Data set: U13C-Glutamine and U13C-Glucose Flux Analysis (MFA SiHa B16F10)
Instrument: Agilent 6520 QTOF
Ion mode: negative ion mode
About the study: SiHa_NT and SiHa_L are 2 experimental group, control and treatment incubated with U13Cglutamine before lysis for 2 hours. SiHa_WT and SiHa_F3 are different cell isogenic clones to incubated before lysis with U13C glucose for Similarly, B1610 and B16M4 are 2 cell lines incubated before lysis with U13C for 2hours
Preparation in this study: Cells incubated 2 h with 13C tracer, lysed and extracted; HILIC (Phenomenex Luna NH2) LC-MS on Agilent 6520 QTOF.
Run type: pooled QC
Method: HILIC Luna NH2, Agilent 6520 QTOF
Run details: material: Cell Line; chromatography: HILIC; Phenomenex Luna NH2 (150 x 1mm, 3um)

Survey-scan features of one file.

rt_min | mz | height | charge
3.18 | 769.505 | 3.7e3 | -
3.18 | 502.292 | 2.3e3 | -
3.18 | 441.254 | 2.1e3 | -
3.18 | 560.190 | 1.8e3 | -
3.18 | 250.146 | 1.7e3 | -
3.18 | 836.546 | 1.7e3 | 1
3.18 | 308.197 | 1.2e3 | -
3.20 | 524.279 | 3.5e3 | 1
3.20 | 397.226 | 3.4e3 | 1
3.20 | 294.182 | 2.7e3 | -
3.20 | 845.533 | 2.5e3 | 1
3.20 | 555.168 | 1.7e3 | -
3.20 | 485.278 | 1.7e3 | -
3.20 | 250.143 | 1.6e3 | -
3.20 | 476.105 | 1.2e3 | -
3.20 | 263.002 | 1.1e3 | -
3.22 | 492.344 | 4.0e3 | -
3.22 | 498.262 | 2.1e3 | -
3.22 | 220.054 | 1.9e3 | -
3.22 | 493.338 | 1.8e3 | -
3.22 | 563.193 | 1.7e3 | -
3.22 | 345.129 | 1.5e3 | -
3.22 | 569.216 | 1.2e3 | -
3.23 | 717.471 | 3.3e3 | 1
3.23 | 744.490 | 1.9e3 | -
3.23 | 660.844 | 1.6e3 | -
3.23 | 275.107 | 1.5e3 | -
3.23 | 295.174 | 1.2e3 | -
3.25 | 349.208 | 2.5e3 | -
3.25 | 501.281 | 2.2e3 | -
3.25 | 377.148 | 2.2e3 | -
3.25 | 354.203 | 1.3e3 | -
3.27 | 848.549 | 1.3e3 | -
3.27 | 880.022 | 1.1e3 | -
3.28 | 305.010 | 2.9e3 | -
3.28 | 148.991 | 2.1e3 | -
3.28 | 216.037 | 1.7e3 | -
3.28 | 738.511 | 1.6e3 | -
3.28 | 291.094 | 1.5e3 | -
3.28 | 731.490 | 1.4e3 | 1
3.30 | 371.133 | 4.0e3 | -
3.30 | 341.268 | 2.0e3 | -
3.30 | 432.276 | 2.0e3 | -
3.30 | 465.163 | 1.5e3 | -
3.30 | 366.024 | 1.2e3 | -
3.30 | 476.273 | 1.2e3 | -
3.32 | 770.510 | 2.3e3 | -
3.32 | 120.988 | 2.1e3 | -
3.32 | 281.108 | 1.6e3 | -
3.32 | 358.957 | 1.6e3 | -
3.33 | 823.544 | 3.6e3 | 1
3.33 | 847.546 | 1.7e3 | -
3.33 | 341.198 | 1.3e3 | -
3.35 | 733.521 | 1.9e3 | -
3.35 | 380.159 | 1.5e3 | -
3.35 | 404.144 | 1.4e3 | -
3.37 | 409.212 | 1.2e3 | -
3.38 | 327.185 | 3.1e3 | 1
3.38 | 287.001 | 2.3e3 | -
3.38 | 251.131 | 1.9e3 | -
3.38 | 120.038 | 1.1e3 | -
3.40 | 737.518 | 2.8e3 | -
3.40 | 280.979 | 2.0e3 | -
3.40 | 323.162 | 1.6e3 | -
3.40 | 390.267 | 1.5e3 | -
3.40 | 216.040 | 1.4e3 | -
3.42 | 408.205 | 2.1e3 | -
3.42 | 376.146 | 1.9e3 | -
3.42 | 364.977 | 1.8e3 | -
3.42 | 786.533 | 1.7e3 | -
3.42 | 336.184 | 1.5e3 | -
3.42 | 812.546 | 1.4e3 | -
3.43 | 760.519 | 3.7e3 | -
3.43 | 313.166 | 2.8e3 | -
3.43 | 183.013 | 2.5e3 | -
3.43 | 394.190 | 1.3e3 | -
3.45 | 785.540 | 2.3e3 | -
3.45 | 263.102 | 1.4e3 | -
3.45 | 365.141 | 1.3e3 | -
3.47 | 687.542 | 3.7e3 | -
3.47 | 298.990 | 2.4e3 | -
3.47 | 282.034 | 2.3e3 | -
3.47 | 388.251 | 1.7e3 | -
3.47 | 227.032 | 1.5e3 | -
3.47 | 811.546 | 1.3e3 | -
3.48 | 223.096 | 3.6e3 | -
3.48 | 152.001 | 2.0e3 | -
3.48 | 275.167 | 1.5e3 | -
3.48 | 766.548 | 1.3e3 | -
3.48 | 205.053 | 1.2e3 | -
3.50 | 549.323 | 2.5e3 | 1
3.50 | 465.145 | 1.6e3 | -
3.50 | 299.151 | 1.4e3 | -
3.52 | 151.061 | 3.3e3 | -
3.52 | 298.155 | 2.9e3 | -
3.53 | 781.558 | 1.9e3 | -
3.53 | 380.163 | 1.8e3 | -
3.53 | 999.922 | 1.7e3 | -
3.53 | 275.107 | 1.6e3 | -
3.53 | 389.305 | 1.1e3 | -
